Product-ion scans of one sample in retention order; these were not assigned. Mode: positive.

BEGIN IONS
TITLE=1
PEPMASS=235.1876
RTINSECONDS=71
86.0970 999
173.0820 251
201.1519 202
211.9294 257
212.9708 278
END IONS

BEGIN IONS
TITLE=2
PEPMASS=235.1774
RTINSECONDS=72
86.0978 245
87.0986 43
109.0955 51
125.0304 29
171.0574 38
174.0497 19
190.1029 31
206.0213 33
212.9891 26
228.9825 31
235.1791 999
END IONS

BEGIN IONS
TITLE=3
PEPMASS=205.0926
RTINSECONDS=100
130.0630 76
132.0811 112
142.0863 61
147.0677 106
159.0968 104
187.0057 62
188.0722 999
189.0728 315
189.2449 26
190.9852 79
END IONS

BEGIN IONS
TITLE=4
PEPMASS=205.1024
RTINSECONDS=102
132.0897 57
170.0569 176
176.9803 64
188.0708 999
189.0744 169
END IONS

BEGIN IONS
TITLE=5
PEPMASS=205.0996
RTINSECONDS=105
131.0672 32
144.0820 31
146.0586 39
159.1011 52
160.1185 27
162.0031 38
170.0569 35
177.9471 29
181.0126 29
186.9315 40
187.1129 63
188.0717 999
189.0717 177
END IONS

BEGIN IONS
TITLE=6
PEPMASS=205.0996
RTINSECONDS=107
118.0738 26
144.0807 46
146.0597 67
147.0650 42
159.0917 96
170.0631 32
188.0715 999
189.0704 113
205.0960 249
END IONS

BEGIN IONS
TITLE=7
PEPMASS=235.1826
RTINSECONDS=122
86.0971 101
173.0906 13
217.1077 21
235.1814 999
END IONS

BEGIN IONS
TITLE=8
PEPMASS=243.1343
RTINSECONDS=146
91.0613 453
112.0775 377
129.0600 85
132.0984 415
183.9196 446
197.1303 999
199.1840 369
237.0232 300
END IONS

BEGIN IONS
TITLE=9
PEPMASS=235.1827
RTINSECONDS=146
86.0983 194
157.0920 54
190.0726 90
217.1100 20
218.1688 57
235.1825 999
END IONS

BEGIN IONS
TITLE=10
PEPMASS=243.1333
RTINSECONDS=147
86.0941 106
143.1085 126
179.1105 126
185.0788 167
197.1310 805
198.1272 72
225.1212 176
243.1360 999
END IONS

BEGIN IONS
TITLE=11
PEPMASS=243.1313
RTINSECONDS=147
86.0952 92
132.1062 248
173.0117 148
177.9722 190
197.1215 260
225.1578 140
243.1333 999
END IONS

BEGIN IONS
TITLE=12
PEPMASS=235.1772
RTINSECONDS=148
86.0971 999
189.0997 126
END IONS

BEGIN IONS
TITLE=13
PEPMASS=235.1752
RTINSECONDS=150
86.0965 999
97.0996 139
229.9924 69
END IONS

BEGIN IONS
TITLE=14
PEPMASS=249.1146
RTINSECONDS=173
116.0002 75
145.0625 100
157.0138 92
170.0727 153
186.0651 104
187.0762 102
188.0744 66
188.9207 78
191.1033 60
231.1012 83
233.1176 95
249.1130 999
END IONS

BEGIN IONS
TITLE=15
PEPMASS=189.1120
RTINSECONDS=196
83.0821 101
97.0984 47
125.0935 101
126.1007 72
147.0415 96
171.0958 144
175.0378 98
181.0114 133
189.1100 999
END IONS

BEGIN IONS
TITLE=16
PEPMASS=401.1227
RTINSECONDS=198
99.9805 209
151.9795 195
183.0116 136
251.0542 143
259.0577 121
269.1358 184
289.9269 121
292.1685 176
300.1031 173
314.1799 140
325.1293 283
343.0954 99
357.1018 140
363.1917 125
375.1761 228
391.0117 176
399.1805 136
401.1174 999
END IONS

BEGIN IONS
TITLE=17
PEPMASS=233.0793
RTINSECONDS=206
116.9817 238
190.1060 539
196.9887 999
210.8686 729
210.9552 650
216.8215 174
217.1418 761
END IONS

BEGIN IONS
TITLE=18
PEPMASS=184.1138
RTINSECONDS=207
93.0374 178
125.0787 59
154.0615 119
157.1440 111
159.9674 215
161.1015 397
163.1149 113
165.1306 54
184.1138 999
END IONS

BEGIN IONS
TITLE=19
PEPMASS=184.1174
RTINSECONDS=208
77.0041 101
97.0420 345
113.9657 314
131.9715 289
143.0851 279
159.9659 228
161.0983 999
163.1146 329
167.0742 259
179.1037 259
179.9782 264
END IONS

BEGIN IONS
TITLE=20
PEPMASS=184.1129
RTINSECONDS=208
79.0173 80
81.0672 48
95.0167 101
124.0495 89
131.9738 137
159.9662 65
161.0987 585
162.1048 77
179.1119 319
180.0210 101
184.1144 999
END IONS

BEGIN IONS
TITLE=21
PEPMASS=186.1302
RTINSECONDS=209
127.0905 147
145.1035 192
158.1470 80
161.0959 128
162.1023 209
163.1171 999
164.1159 348
181.1124 140
181.1362 108
181.9586 124
182.1323 69
186.1321 699
END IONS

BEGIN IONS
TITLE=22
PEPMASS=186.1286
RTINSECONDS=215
79.0200 61
126.9575 76
127.0964 150
145.1051 221
163.1143 999
164.1175 118
167.1116 70
170.1256 82
179.9767 27
180.9121 23
180.9999 51
181.1245 389
181.2076 28
182.1268 85
183.1328 49
END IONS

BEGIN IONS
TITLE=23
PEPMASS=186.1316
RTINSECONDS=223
93.0332 141
95.0189 158
99.0610 147
101.9377 163
107.0799 224
107.1244 39
127.0922 166
128.0963 130
145.1019 246
163.1151 960
164.1181 329
176.0194 155
181.1271 155
182.1329 174
186.1308 999
END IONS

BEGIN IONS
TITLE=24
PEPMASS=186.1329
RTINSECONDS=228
100.0628 88
116.9820 29
127.0973 51
145.1104 88
163.1160 683
164.1156 269
181.1279 377
181.9558 68
186.1323 999
END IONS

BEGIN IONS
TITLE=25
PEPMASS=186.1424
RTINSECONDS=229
99.0657 119
127.0929 171
145.0946 49
145.1166 43
162.0017 66
163.1151 999
164.1110 50
169.1114 48
181.1247 217
182.1295 44
183.1331 55
END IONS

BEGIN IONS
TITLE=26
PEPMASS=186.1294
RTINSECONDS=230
118.0712 35
127.0908 52
146.9616 46
156.0478 26
163.1144 999
163.9359 36
164.1177 54
181.1245 297
181.9503 40
182.1367 34
186.1313 485
END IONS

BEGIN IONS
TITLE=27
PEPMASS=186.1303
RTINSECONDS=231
89.0387 76
102.0405 63
139.1048 60
163.0033 72
163.1144 999
164.1187 88
180.0208 42
181.1254 243
186.1320 526
END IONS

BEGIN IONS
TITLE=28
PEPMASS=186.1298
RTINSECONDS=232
75.0277 61
81.0710 34
107.0509 56
145.0914 38
145.1116 117
146.1032 39
162.1017 50
163.1142 999
164.1185 30
167.1068 37
169.0873 60
181.1289 332
181.9521 39
182.1245 56
186.1301 629
END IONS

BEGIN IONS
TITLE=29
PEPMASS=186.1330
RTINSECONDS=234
75.0288 54
107.0578 62
111.0662 56
145.1070 245
162.0103 47
163.1152 999
163.8836 32
164.1160 90
165.1194 39
168.1155 47
180.0212 64
181.1258 348
182.1251 35
186.1311 620
END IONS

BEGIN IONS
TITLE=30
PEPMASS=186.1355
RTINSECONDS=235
86.9554 34
94.0371 72
95.0870 39
114.9720 25
127.0914 35
143.0901 39
145.0817 37
145.1074 45
161.9743 35
163.1149 999
164.1194 174
165.1199 75
170.0844 44
181.1278 352
181.9551 28
186.1315 838
END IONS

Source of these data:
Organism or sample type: Homo sapiens
MS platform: maXis
Preparation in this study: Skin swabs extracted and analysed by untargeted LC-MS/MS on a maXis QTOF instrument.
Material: skin swab
Clinical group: psoriasis
Dataset: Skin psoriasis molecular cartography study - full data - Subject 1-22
